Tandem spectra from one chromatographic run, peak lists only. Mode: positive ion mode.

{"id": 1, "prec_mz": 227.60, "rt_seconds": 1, "peakList": [[87.9772, 10], [109.0582, 11], [134.9909, 10], [149.1340, 37], [154.8250, 35], [164.1746, 10], [170.1745, 14], [178.2303, 14], [191.1660, 20], [198.9100, 19], [200.1251, 17], [204.1904, 11], [206.7704, 9], [209.1139, 100]]}

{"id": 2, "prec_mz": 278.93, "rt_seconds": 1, "peakList": [[149.0245, 100], [167.1597, 15], [206.9652, 24], [207.8499, 7], [219.2717, 9], [223.0490, 23], [232.1502, 7], [233.1542, 15], [249.7178, 20], [250.9240, 57], [254.8400, 15], [260.2265, 44], [260.9820, 55], [269.0859, 11]]}

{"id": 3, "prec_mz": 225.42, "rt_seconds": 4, "peakList": [[109.0857, 27], [116.9666, 18], [119.0002, 13], [123.1533, 22], [141.0271, 27], [147.1753, 15], [151.1015, 21], [179.0574, 28], [184.1002, 29], [200.8474, 100], [202.9063, 18], [205.0942, 31], [207.0718, 72], [208.0864, 36]]}

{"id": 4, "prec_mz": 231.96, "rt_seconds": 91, "peakList": [[113.9706, 23], [120.1014, 3], [133.1656, 13], [142.0794, 14], [156.9753, 5], [172.1501, 20], [173.0764, 6], [174.8205, 15], [186.2013, 15], [196.0816, 7], [201.9692, 14], [204.2036, 33], [213.7603, 100], [215.1905, 12]]}

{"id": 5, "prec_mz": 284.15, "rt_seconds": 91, "peakList": [[116.0926, 3], [125.1111, 43], [151.0975, 11], [220.1330, 13], [238.1694, 4], [265.8296, 100]]}

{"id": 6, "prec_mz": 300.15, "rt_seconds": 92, "peakList": [[116.1490, 21], [209.1879, 6], [210.1403, 25], [225.1641, 23], [226.1477, 9], [240.2592, 6], [254.1762, 30], [264.0775, 4], [265.2635, 4], [265.9085, 8], [268.1464, 73], [282.0407, 100], [283.0480, 7], [288.9109, 5]]}

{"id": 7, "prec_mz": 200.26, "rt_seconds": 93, "peakList": [[114.0263, 2], [116.0150, 15], [144.1251, 2], [154.1283, 60], [181.8046, 100]]}

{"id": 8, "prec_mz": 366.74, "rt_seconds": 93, "peakList": [[116.1116, 44], [117.1214, 13], [210.2267, 6], [233.1280, 6], [250.0970, 32], [251.0986, 100], [252.1363, 13], [269.1140, 5], [270.2026, 52], [309.6749, 5], [321.1314, 75], [328.2984, 6], [348.1161, 41], [349.2721, 5]]}

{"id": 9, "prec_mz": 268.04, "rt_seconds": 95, "peakList": [[109.1393, 5], [114.0067, 4], [116.1230, 30], [125.0625, 10], [135.1005, 4], [138.0000, 7], [153.1577, 4], [209.0973, 3], [222.0751, 100], [224.0162, 4], [225.1117, 2], [240.0984, 4], [249.3123, 3], [250.0629, 20]]}

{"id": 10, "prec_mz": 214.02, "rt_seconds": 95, "peakList": [[99.0302, 61], [117.0061, 4], [154.1647, 60], [158.0009, 100], [167.9978, 26], [170.0751, 4], [182.0486, 89], [195.8261, 23]]}

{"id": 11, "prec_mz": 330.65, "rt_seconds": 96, "peakList": [[116.0769, 41], [178.9039, 16], [185.1808, 12], [215.1630, 11], [239.9190, 21], [262.7700, 9], [267.1444, 9], [284.1274, 38], [285.0222, 73], [298.1177, 20], [301.3450, 13], [311.3639, 10], [312.1014, 100], [313.0935, 25]]}

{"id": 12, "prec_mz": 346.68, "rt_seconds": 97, "peakList": [[116.0617, 33], [216.0803, 28], [231.1674, 37], [240.1235, 29], [283.9857, 22], [289.2716, 36], [300.1188, 30], [301.8527, 27], [305.2981, 19], [314.1819, 31], [315.6661, 20], [328.1133, 100], [329.0891, 33], [329.9149, 26]]}

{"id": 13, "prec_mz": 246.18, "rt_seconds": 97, "peakList": [[116.0648, 47], [199.9934, 100], [227.9656, 41]]}

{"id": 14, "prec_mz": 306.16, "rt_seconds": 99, "peakList": [[138.0485, 100], [190.9397, 59], [194.1643, 25], [206.0140, 4], [208.9910, 4], [223.2298, 3], [262.0626, 9], [277.9144, 2], [278.9786, 6], [279.7197, 2]]}

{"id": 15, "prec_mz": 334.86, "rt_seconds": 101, "peakList": [[204.9704, 8], [206.2247, 13], [220.9411, 44], [266.1076, 15], [288.0736, 38], [303.3143, 10], [305.2034, 29], [305.8945, 74], [306.8475, 22], [307.8773, 12], [311.7466, 100], [316.0793, 8], [324.9376, 7], [325.8325, 18]]}

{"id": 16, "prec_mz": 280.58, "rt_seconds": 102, "peakList": [[152.1088, 19], [166.0475, 16], [190.8310, 15], [222.0791, 15], [235.9060, 34], [244.7227, 26], [259.9321, 18], [262.1163, 15], [263.2554, 36], [268.8297, 14], [270.1846, 23], [272.1666, 22], [274.2437, 100], [276.8143, 37]]}

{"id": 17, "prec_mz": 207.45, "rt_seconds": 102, "peakList": [[91.0762, 100], [100.9050, 7], [133.1318, 6], [161.0007, 7], [162.9812, 17], [178.0858, 10], [180.2110, 8], [182.1323, 8], [187.8918, 5], [189.2315, 23], [192.9247, 14], [194.8784, 4], [197.0244, 11], [198.7983, 33]]}

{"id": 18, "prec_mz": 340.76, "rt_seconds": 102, "peakList": [[159.0339, 98], [204.9581, 65], [241.7673, 27], [272.7851, 100], [278.1028, 39], [282.9287, 35], [308.1379, 67], [312.0858, 84], [316.8195, 39], [323.2452, 45], [328.3166, 31], [329.0281, 60], [330.0565, 29], [335.1764, 31]]}

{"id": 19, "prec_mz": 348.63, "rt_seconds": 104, "peakList": [[280.8442, 7], [291.2438, 10], [296.7580, 8], [309.1730, 19], [309.8670, 10], [313.1422, 14], [320.1995, 14], [321.0484, 19], [324.2444, 36], [324.8796, 100], [331.2950, 9], [332.6661, 9], [341.7677, 13], [344.8447, 12]]}

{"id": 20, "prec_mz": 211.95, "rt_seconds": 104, "peakList": [[70.1033, 28], [115.9828, 22], [137.1064, 16], [166.2096, 55], [168.1201, 8], [170.1919, 24], [183.0598, 100], [183.9996, 19], [186.0772, 8], [194.1976, 45], [195.1152, 20], [196.0665, 17], [197.8980, 19], [209.7831, 12]]}

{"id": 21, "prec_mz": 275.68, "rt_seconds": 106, "peakList": [[161.0047, 32], [216.8124, 47], [229.0453, 52], [231.0886, 96], [242.0730, 34], [243.2978, 42], [248.2718, 44], [251.8524, 44], [252.7270, 38], [255.9751, 27], [257.2393, 100], [259.7769, 31], [263.7952, 50], [271.0658, 28]]}

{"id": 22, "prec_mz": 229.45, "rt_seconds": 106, "peakList": [[134.9860, 100], [136.0626, 8], [151.1301, 12], [152.1567, 16], [152.8126, 43], [153.8750, 4], [160.9794, 5], [173.1468, 5], [201.0667, 7], [205.2585, 5], [207.0288, 4], [211.2432, 15], [212.0492, 22], [218.0201, 4]]}

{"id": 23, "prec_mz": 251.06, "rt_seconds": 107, "peakList": [[127.1125, 43], [156.8527, 79], [174.1633, 100], [189.0937, 89], [194.8339, 41], [210.0223, 49], [212.9216, 45], [224.0564, 38], [232.0208, 53], [232.9846, 79], [240.0093, 52], [241.0228, 54], [241.9179, 82], [245.2861, 69]]}

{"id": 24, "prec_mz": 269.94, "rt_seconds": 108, "peakList": [[139.1102, 21], [193.1537, 18], [223.1251, 26], [224.0828, 38], [226.0835, 29], [237.1752, 18], [238.0264, 41], [242.1549, 37], [251.0834, 78], [252.0293, 76], [253.7841, 22], [257.2195, 22], [258.0000, 100], [258.7764, 61]]}

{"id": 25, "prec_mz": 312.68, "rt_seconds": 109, "peakList": [[114.8702, 29], [198.1780, 28], [262.9718, 59], [266.1310, 48], [266.8810, 29], [267.9940, 35], [280.1346, 63], [283.2662, 87], [284.0250, 100], [285.0444, 57], [294.0872, 86], [295.1420, 52], [304.3683, 48], [307.0442, 37]]}

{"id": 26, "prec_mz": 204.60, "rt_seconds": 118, "peakList": [[121.9917, 18], [131.1660, 13], [132.9961, 12], [145.0592, 9], [145.9166, 25], [157.9889, 100], [158.9751, 19], [162.0990, 33], [176.0002, 19], [176.8799, 89], [180.8244, 14], [186.0305, 28], [187.1945, 42], [193.8713, 11]]}

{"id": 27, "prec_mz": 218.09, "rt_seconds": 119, "peakList": [[111.1458, 3], [128.0562, 4], [143.8913, 8], [147.0932, 12], [148.0896, 8], [162.0485, 6], [172.1440, 28], [174.0781, 7], [194.8841, 3], [197.9697, 12], [200.0727, 100], [200.9967, 10], [201.9324, 3], [208.9191, 6]]}

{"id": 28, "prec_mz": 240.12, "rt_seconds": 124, "peakList": [[80.8900, 3], [134.1501, 2], [154.9491, 8], [159.0511, 7], [161.1812, 6], [176.1737, 4], [194.2402, 27], [196.0822, 8], [198.0556, 4], [208.1121, 2], [212.1804, 5], [213.8265, 3], [222.1287, 100], [225.0445, 5]]}

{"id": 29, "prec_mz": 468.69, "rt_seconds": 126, "peakList": [[341.0971, 54], [355.1032, 8], [379.8140, 51], [381.0425, 20], [383.8783, 15], [384.9259, 22], [393.3731, 11], [395.2970, 22], [405.9987, 9], [407.1197, 11], [423.8820, 100], [425.0544, 72], [450.1917, 9], [451.1230, 8]]}

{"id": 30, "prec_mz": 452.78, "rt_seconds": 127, "peakList": [[324.1553, 11], [325.3477, 7], [339.0376, 7], [341.3429, 9], [361.9380, 13], [365.4140, 11], [367.8861, 60], [369.0134, 93], [379.6933, 12], [381.1794, 16], [407.8013, 36], [409.0598, 100], [434.6696, 7], [435.4723, 8]]}

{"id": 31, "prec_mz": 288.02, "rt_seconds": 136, "peakList": [[160.1237, 12], [200.0247, 32], [210.1608, 3], [216.0436, 4], [228.0225, 71], [246.0110, 55], [268.2216, 2], [269.9864, 100]]}

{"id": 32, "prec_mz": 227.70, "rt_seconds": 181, "peakList": [[98.8707, 15], [113.0190, 16], [114.0148, 6], [129.0107, 13], [130.0210, 7], [181.1691, 24], [182.0888, 82], [183.0759, 6], [183.8268, 15], [191.0760, 28], [201.0338, 14], [209.0040, 100], [209.9784, 78], [211.0955, 6]]}

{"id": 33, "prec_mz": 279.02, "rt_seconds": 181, "peakList": [[149.1167, 19], [176.2232, 2], [204.2373, 35], [204.8865, 100], [207.9282, 2], [209.1871, 4], [219.1778, 3], [225.0814, 3], [247.9290, 7], [251.0434, 3], [261.1462, 3], [276.0253, 2]]}

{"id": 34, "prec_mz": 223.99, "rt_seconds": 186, "peakList": [[95.1106, 5], [96.9454, 3], [99.0121, 3], [125.0813, 3], [167.9736, 17], [177.1032, 3], [178.1611, 13], [182.0567, 8], [183.1626, 2], [200.2236, 42], [200.8462, 100], [202.8410, 5], [206.2168, 6], [221.8344, 7]]}

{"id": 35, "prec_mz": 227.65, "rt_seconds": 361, "peakList": [[111.1296, 8], [135.1055, 6], [145.1549, 6], [149.0363, 6], [157.9887, 19], [159.0281, 19], [163.1055, 16], [165.0921, 7], [185.0881, 8], [191.2121, 20], [200.1010, 10], [209.0835, 100], [209.9523, 8], [210.9379, 10]]}

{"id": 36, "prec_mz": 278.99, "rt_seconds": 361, "peakList": [[149.1422, 23], [204.1030, 33], [204.8629, 100], [233.0466, 3], [251.2071, 3], [255.8351, 2], [260.3178, 3]]}

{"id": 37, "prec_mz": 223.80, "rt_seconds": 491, "peakList": [[124.9458, 19], [135.0552, 31], [145.0382, 30], [149.1707, 28], [153.1451, 100], [164.9292, 39], [167.9182, 66], [182.1782, 29], [191.7915, 26], [195.2467, 52], [196.0782, 44], [200.0656, 25], [205.2362, 44], [205.9273, 23]]}

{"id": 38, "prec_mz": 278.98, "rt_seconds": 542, "peakList": [[149.0977, 19], [166.9959, 4], [204.0802, 19], [204.7705, 100], [243.2415, 4], [250.0674, 3], [261.2015, 8]]}

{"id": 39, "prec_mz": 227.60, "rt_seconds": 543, "peakList": [[89.0578, 8], [100.1021, 6], [105.0068, 7], [122.9123, 5], [135.0572, 12], [154.8624, 5], [172.9155, 8], [177.0139, 4], [181.9803, 5], [185.0393, 12], [200.0830, 18], [204.1755, 14], [209.1348, 100], [210.0961, 18]]}

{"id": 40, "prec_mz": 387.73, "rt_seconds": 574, "peakList": [[116.0911, 70], [163.0238, 20], [198.0887, 12], [238.0861, 24], [240.0168, 88], [264.0366, 11], [290.2122, 16], [299.9801, 75], [310.0325, 23], [314.3325, 100], [333.8990, 22], [367.7622, 11], [369.2256, 22], [370.3987, 43]]}

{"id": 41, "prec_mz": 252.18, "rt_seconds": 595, "peakList": [[111.0604, 3], [116.0272, 100], [205.2430, 5], [205.9625, 70], [234.0788, 40]]}

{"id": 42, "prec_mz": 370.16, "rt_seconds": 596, "peakList": [[116.1166, 12], [137.0938, 3], [163.1655, 7], [191.2417, 15], [200.1406, 4], [209.0928, 12], [210.2314, 11], [237.2843, 4], [240.2499, 10], [252.2458, 3], [309.2679, 4], [310.2578, 7], [327.2393, 2], [352.2357, 100]]}

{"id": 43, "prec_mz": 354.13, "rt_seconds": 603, "peakList": [[103.0955, 8], [210.2324, 12], [335.1137, 7], [336.2039, 100]]}

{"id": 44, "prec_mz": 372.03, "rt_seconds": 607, "peakList": [[116.0884, 60], [200.0835, 41], [210.1500, 16], [213.0498, 7], [240.2354, 100], [241.1492, 7], [259.0244, 36], [301.8667, 7], [324.9687, 7], [327.7597, 8], [336.0348, 54], [348.2893, 8], [353.0256, 22], [354.0764, 48]]}

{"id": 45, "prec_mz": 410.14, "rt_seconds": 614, "peakList": [[192.2396, 4], [193.0565, 19], [262.1909, 3], [276.2369, 5], [276.9203, 34], [292.0835, 7], [320.3781, 6], [321.2010, 5], [332.1909, 5], [350.2147, 100], [364.1936, 11], [374.2732, 14], [375.1918, 3], [392.1852, 74]]}

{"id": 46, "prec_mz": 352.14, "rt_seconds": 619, "peakList": [[116.0733, 23], [153.9834, 22], [163.1166, 7], [180.9995, 16], [191.2208, 13], [197.9688, 5], [208.1401, 15], [219.1141, 24], [228.1032, 14], [237.1241, 47], [252.1396, 7], [264.1809, 16], [306.0286, 50], [334.1578, 100]]}

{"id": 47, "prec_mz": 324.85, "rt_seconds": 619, "peakList": [[132.0267, 40], [189.1337, 69], [199.2351, 38], [208.2625, 65], [209.0278, 35], [227.2424, 94], [246.2165, 30], [252.2655, 89], [276.1348, 96], [277.7180, 47], [283.3290, 100], [298.0304, 49], [307.3291, 60], [315.8304, 87]]}

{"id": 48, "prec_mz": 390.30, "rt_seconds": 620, "peakList": [[219.1868, 9], [256.2481, 3], [257.0036, 4], [275.0291, 29], [293.0937, 19], [330.1746, 5], [336.2507, 6], [345.1517, 10], [350.1563, 10], [354.0603, 10], [357.7250, 12], [360.3439, 11], [365.1998, 3], [372.1402, 100]]}

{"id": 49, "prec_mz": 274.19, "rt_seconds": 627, "peakList": [[138.1431, 15], [177.0295, 100], [194.0025, 3], [195.9680, 4], [256.0206, 14]]}

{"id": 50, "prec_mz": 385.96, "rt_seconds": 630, "peakList": [[154.1689, 11], [198.9907, 11], [210.1273, 12], [271.1557, 16], [289.0326, 16], [294.2505, 18], [312.0163, 11], [339.2960, 12], [340.3331, 17], [341.2256, 29], [349.9831, 23], [352.0755, 33], [367.1750, 44], [368.1234, 100]]}

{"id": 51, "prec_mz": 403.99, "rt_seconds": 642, "peakList": [[165.1239, 31], [170.9559, 30], [240.0335, 29], [256.0352, 43], [289.3088, 93], [290.3117, 30], [300.8778, 34], [312.2882, 39], [340.3194, 100], [360.0190, 30], [368.0589, 41], [369.9864, 36], [385.1560, 66], [386.1468, 73]]}

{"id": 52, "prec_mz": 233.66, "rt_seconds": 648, "peakList": [[105.1455, 61], [111.1435, 5], [144.8425, 8], [150.9979, 5], [178.2016, 11], [182.9498, 14], [187.1609, 12], [202.2547, 6], [206.2406, 8], [210.1507, 15], [215.1615, 38], [217.2407, 100], [218.2144, 26], [230.2176, 17]]}

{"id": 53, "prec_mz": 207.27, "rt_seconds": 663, "peakList": [[80.9616, 9], [89.1266, 9], [107.1156, 7], [121.0072, 14], [124.8824, 6], [133.0398, 32], [137.0364, 33], [145.0190, 17], [147.0761, 26], [151.0758, 61], [161.0262, 18], [168.9615, 9], [189.1865, 100], [190.1335, 8]]}

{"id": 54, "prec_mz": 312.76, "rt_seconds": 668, "peakList": [[143.1407, 24], [149.1364, 38], [194.2393, 24], [197.2103, 17], [204.7666, 96], [232.0921, 24], [232.7550, 12], [238.0929, 38], [247.7797, 69], [250.2827, 15], [253.2742, 20], [266.9317, 100], [268.1859, 18], [284.2358, 51]]}

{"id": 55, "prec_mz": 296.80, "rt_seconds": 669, "peakList": [[143.1161, 21], [158.1845, 7], [160.1178, 100], [161.1096, 9], [188.1672, 3], [197.0514, 3], [198.7626, 4], [208.1269, 3], [215.9095, 3], [251.1426, 4], [252.1274, 23], [266.3262, 5], [270.1102, 11], [287.9297, 4]]}

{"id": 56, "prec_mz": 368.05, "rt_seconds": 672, "peakList": [[116.1206, 42], [128.1398, 9], [128.8602, 8], [154.0714, 8], [189.1261, 11], [200.0106, 45], [207.2332, 29], [217.2333, 16], [235.1287, 65], [240.2675, 60], [321.9034, 10], [332.2673, 32], [349.1655, 16], [350.2936, 100]]}

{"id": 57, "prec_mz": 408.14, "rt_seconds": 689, "peakList": [[193.2101, 5], [262.0703, 17], [274.2360, 4], [275.2281, 30], [290.8649, 57], [293.0787, 14], [308.0853, 21], [318.1506, 4], [319.0233, 4], [347.0308, 6], [348.2251, 100], [372.2234, 28], [389.3465, 3], [390.1408, 20]]}

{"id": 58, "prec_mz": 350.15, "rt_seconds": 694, "peakList": [[116.0869, 7], [207.0990, 25], [234.9308, 2], [264.0041, 5], [304.0489, 100], [331.1433, 4], [332.0117, 33]]}

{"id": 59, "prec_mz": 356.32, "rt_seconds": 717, "peakList": [[116.1122, 41], [154.0712, 17], [182.0303, 16], [193.1955, 15], [194.1763, 20], [195.1260, 38], [200.1107, 100], [212.1292, 4], [223.1892, 34], [228.0606, 9], [292.0432, 6], [310.3147, 5], [320.2799, 4], [338.0595, 62]]}

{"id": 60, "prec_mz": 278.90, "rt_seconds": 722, "peakList": [[114.0834, 9], [116.0248, 31], [135.1172, 100], [136.1332, 19], [137.1712, 67], [149.0342, 19], [163.2112, 15], [167.2110, 5], [231.8622, 33], [235.8456, 4], [248.9823, 6], [259.7336, 34], [261.1713, 14], [263.9075, 8]]}

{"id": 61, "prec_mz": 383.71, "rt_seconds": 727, "peakList": [[140.9764, 31], [151.1897, 32], [154.0187, 33], [179.0836, 29], [199.9016, 30], [210.0843, 34], [223.0504, 39], [236.1689, 39], [240.0735, 25], [254.0878, 48], [264.1783, 64], [337.2986, 100], [365.1056, 61], [376.9661, 41]]}

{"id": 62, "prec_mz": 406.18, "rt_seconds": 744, "peakList": [[192.9276, 4], [194.2028, 8], [245.2152, 12], [273.1734, 26], [291.1472, 16], [306.0638, 100], [346.1503, 13], [369.9881, 4], [376.1438, 4], [388.1507, 60]]}

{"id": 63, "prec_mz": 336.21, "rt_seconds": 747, "peakList": [[109.0938, 43], [116.0910, 48], [147.1682, 12], [165.0894, 19], [175.1759, 23], [193.1832, 69], [203.1020, 30], [221.0683, 37], [222.2352, 22], [224.1171, 14], [228.1242, 52], [240.1759, 24], [290.0933, 64], [318.1090, 100]]}

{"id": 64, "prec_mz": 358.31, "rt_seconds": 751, "peakList": [[116.1102, 70], [117.0796, 52], [155.1028, 17], [195.1387, 43], [196.1324, 58], [200.0229, 71], [201.0199, 96], [201.9955, 87], [223.0443, 35], [224.0227, 73], [225.1359, 100], [242.1261, 16], [322.2769, 23], [340.1475, 95]]}

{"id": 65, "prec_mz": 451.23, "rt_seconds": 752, "peakList": [[128.0544, 2], [135.0841, 3], [175.1962, 17], [202.9801, 3], [209.0796, 7], [221.0103, 17], [324.2407, 89], [336.1014, 100], [354.2774, 10], [389.1328, 3], [405.3136, 6], [432.6962, 3], [442.3535, 2], [443.0125, 2]]}

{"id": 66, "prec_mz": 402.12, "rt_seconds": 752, "peakList": [[170.1562, 6], [197.8528, 10], [200.1205, 4], [205.2614, 3], [236.0476, 3], [270.1285, 8], [310.7451, 2], [311.7944, 28], [350.3083, 4], [366.0461, 7], [367.9048, 20], [370.2852, 5], [383.4224, 24], [384.0550, 100]]}

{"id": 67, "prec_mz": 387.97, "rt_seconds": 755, "peakList": [[116.0302, 6], [182.0454, 5], [200.1138, 13], [273.2778, 9], [285.1981, 39], [286.2459, 8], [291.1036, 11], [297.2192, 8], [328.2715, 4], [335.9639, 5], [353.4344, 12], [354.1520, 98], [368.9022, 13], [370.1576, 100]]}

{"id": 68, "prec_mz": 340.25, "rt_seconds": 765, "peakList": [[210.1085, 45], [211.1319, 86], [212.1980, 100], [322.1010, 3]]}

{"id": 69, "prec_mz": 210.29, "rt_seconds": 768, "peakList": [[95.0032, 6], [97.0697, 100], [114.1042, 45], [122.0644, 15], [150.0202, 3], [164.0532, 67], [166.1787, 24], [182.2174, 14], [192.1868, 22]]}

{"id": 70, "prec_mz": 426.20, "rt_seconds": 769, "peakList": [[138.0341, 4], [193.0507, 6], [194.0650, 3], [288.2119, 3], [294.2078, 5], [306.1643, 22], [324.1277, 58], [344.0011, 3], [356.3113, 4], [374.2377, 20], [376.1521, 4], [390.8808, 3], [392.1954, 100], [408.2187, 10]]}

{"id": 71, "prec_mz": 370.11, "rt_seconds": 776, "peakList": [[116.1236, 35], [171.1205, 12], [223.2423, 30], [224.1486, 100], [225.1284, 16], [226.1297, 24], [238.7406, 49], [257.1402, 16], [268.3381, 18], [333.9976, 39], [335.0022, 15], [336.0791, 66], [338.3626, 31], [352.1070, 70]]}

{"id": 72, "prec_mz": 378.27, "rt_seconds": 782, "peakList": [[138.1036, 16], [188.1655, 3], [194.1310, 2], [232.1019, 10], [263.1844, 4], [342.2806, 15], [360.1130, 100]]}

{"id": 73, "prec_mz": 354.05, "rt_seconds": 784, "peakList": [[114.1158, 20], [116.1064, 51], [170.9826, 20], [193.1835, 57], [208.0388, 22], [212.0837, 21], [223.0970, 18], [264.2689, 45], [278.2193, 92], [307.1520, 19], [308.2119, 27], [322.3166, 24], [335.3469, 27], [336.1348, 100]]}

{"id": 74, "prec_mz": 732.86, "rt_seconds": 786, "peakList": [[360.0724, 35], [376.3188, 62], [377.3155, 54], [379.0722, 100], [383.3052, 42], [435.3623, 32], [470.2139, 57], [541.3018, 36], [568.9813, 29], [598.1724, 47], [641.2648, 94], [700.4987, 49], [714.3567, 65], [715.4817, 66]]}

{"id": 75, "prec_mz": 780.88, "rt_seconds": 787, "peakList": [[353.1342, 21], [354.1994, 17], [380.0278, 20], [402.6699, 27], [509.7019, 28], [561.8989, 14], [575.9709, 15], [598.8801, 16], [600.3799, 12], [647.0967, 13], [721.4141, 13], [735.3853, 30], [745.1897, 12], [761.7806, 100]]}

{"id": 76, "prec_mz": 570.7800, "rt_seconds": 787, "peakList": [[337.3791, 14], [339.2992, 12], [393.8228, 12], [416.1599, 34], [428.2047, 100], [442.4801, 12], [455.6927, 31], [506.0863, 33], [510.4876, 15], [512.0969, 14], [522.5746, 16], [534.6099, 43], [552.3879, 24], [561.8393, 27]]}

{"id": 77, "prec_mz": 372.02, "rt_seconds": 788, "peakList": [[116.1260, 50], [198.0775, 20], [200.2344, 9], [201.1470, 11], [221.1541, 6], [228.1272, 10], [240.1824, 19], [244.1065, 7], [257.0814, 24], [318.1835, 19], [325.8655, 62], [336.0991, 100], [353.3733, 17], [354.1306, 44]]}

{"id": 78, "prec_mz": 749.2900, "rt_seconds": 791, "peakList": [[378.1456, 6], [394.1339, 13], [442.9825, 3], [547.3204, 4], [563.6788, 3], [565.0515, 11], [695.2346, 6], [713.2742, 30], [730.7274, 11], [731.3595, 100]]}

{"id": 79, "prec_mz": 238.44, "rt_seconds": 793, "peakList": [[94.9612, 26], [116.1348, 49], [123.1357, 13], [124.8961, 66], [136.1816, 14], [166.0004, 8], [176.1513, 22], [192.1646, 100], [193.1936, 54], [196.1191, 55], [206.0629, 46], [213.1079, 32], [222.2182, 4], [229.8076, 20]]}

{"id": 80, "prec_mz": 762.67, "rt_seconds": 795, "peakList": [[342.0174, 4], [360.4215, 6], [361.2734, 3], [378.1684, 34], [379.2389, 59], [388.0633, 3], [388.7246, 3], [391.0341, 4], [406.1109, 100], [407.2747, 85], [609.8964, 7], [725.9528, 9], [743.2294, 19], [744.0082, 35]]}

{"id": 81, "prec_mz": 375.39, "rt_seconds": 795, "peakList": [[117.0187, 5], [176.1697, 5], [260.0912, 8], [278.2338, 12], [279.3514, 9], [319.2479, 10], [328.9437, 12], [337.1902, 36], [338.1953, 16], [349.3491, 7], [357.0962, 54], [358.3623, 24], [366.0132, 100], [366.6559, 8]]}

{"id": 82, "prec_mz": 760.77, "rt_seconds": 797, "peakList": [[265.0712, 18], [379.3062, 13], [404.1220, 82], [405.3145, 51], [559.0065, 12], [650.0598, 12], [650.8931, 29], [688.2596, 20], [707.3912, 15], [725.1945, 100], [733.6305, 26], [741.3221, 21], [742.0808, 87], [743.2207, 39]]}

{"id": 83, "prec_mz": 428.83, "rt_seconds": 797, "peakList": [[160.1778, 20], [260.9462, 4], [308.2000, 7], [313.0016, 16], [326.0789, 5], [356.2177, 10], [358.1871, 10], [381.4330, 12], [382.6913, 10], [393.4716, 5], [400.1249, 19], [410.1270, 100], [411.1954, 18], [419.1165, 6]]}

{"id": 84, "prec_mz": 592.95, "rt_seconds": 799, "peakList": [[194.1678, 6], [274.1646, 13], [291.1005, 10], [292.0751, 100], [359.2156, 41], [360.2558, 30], [376.2619, 53], [378.1720, 57], [394.0869, 21], [414.2253, 20], [432.3239, 9], [529.3479, 48], [547.2534, 56], [575.0042, 6]]}

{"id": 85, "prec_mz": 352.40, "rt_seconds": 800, "peakList": [[116.1087, 84], [125.0257, 33], [163.0845, 12], [191.1011, 25], [193.1745, 87], [193.9987, 52], [209.1648, 50], [219.0685, 30], [221.9165, 36], [236.8860, 22], [240.0642, 100], [287.9822, 25], [306.1780, 57], [334.0393, 61]]}

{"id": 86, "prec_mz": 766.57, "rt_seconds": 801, "peakList": [[374.1877, 8], [378.2358, 67], [379.2440, 32], [393.3106, 9], [409.9513, 59], [410.8395, 31], [545.2062, 9], [563.3451, 22], [611.5498, 7], [711.5917, 14], [729.1433, 23], [730.0784, 24], [746.7666, 43], [747.8812, 100]]}

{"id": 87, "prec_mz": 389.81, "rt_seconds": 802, "peakList": [[116.0530, 33], [138.0976, 17], [194.1720, 30], [199.8285, 25], [248.1678, 23], [257.1500, 41], [275.1031, 83], [290.2070, 34], [337.2938, 22], [363.3246, 15], [371.1159, 94], [372.3004, 100], [379.8335, 55], [380.6923, 43]]}

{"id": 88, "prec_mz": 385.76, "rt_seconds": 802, "peakList": [[116.9348, 34], [121.0340, 42], [219.1929, 27], [236.1938, 29], [239.9539, 100], [254.0486, 72], [269.9096, 65], [284.2165, 51], [321.2842, 64], [332.2932, 44], [351.1089, 43], [352.2086, 97], [367.1740, 74], [368.2390, 91]]}

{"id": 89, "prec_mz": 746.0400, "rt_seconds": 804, "peakList": [[248.0887, 3], [304.9036, 4], [360.0394, 7], [372.2059, 6], [378.3111, 44], [379.1499, 5], [390.0955, 100], [390.7617, 4], [394.4382, 2], [509.2538, 8], [672.3091, 2], [727.1105, 11], [727.8684, 9], [728.6255, 4]]}

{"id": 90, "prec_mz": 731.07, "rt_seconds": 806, "peakList": [[374.1823, 100], [375.2120, 86], [377.6853, 4], [378.3513, 41], [379.4227, 18], [473.1628, 3], [497.0630, 4], [547.1149, 3], [552.6483, 3], [648.4907, 5], [671.4717, 2], [695.2609, 8], [712.0662, 3], [713.0258, 7]]}

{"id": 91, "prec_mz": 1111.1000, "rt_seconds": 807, "peakList": [[553.0975, 3], [755.1409, 42], [809.6654, 52], [825.6737, 100], [842.0516, 13], [891.5013, 6], [935.9243, 32], [994.2880, 33]]}

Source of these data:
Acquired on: LTQ Advantage Max spectrometer
This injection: method: LTQ Advantage Max; run type: standard
Dataset: Cyanobacteria, secondary metabolites
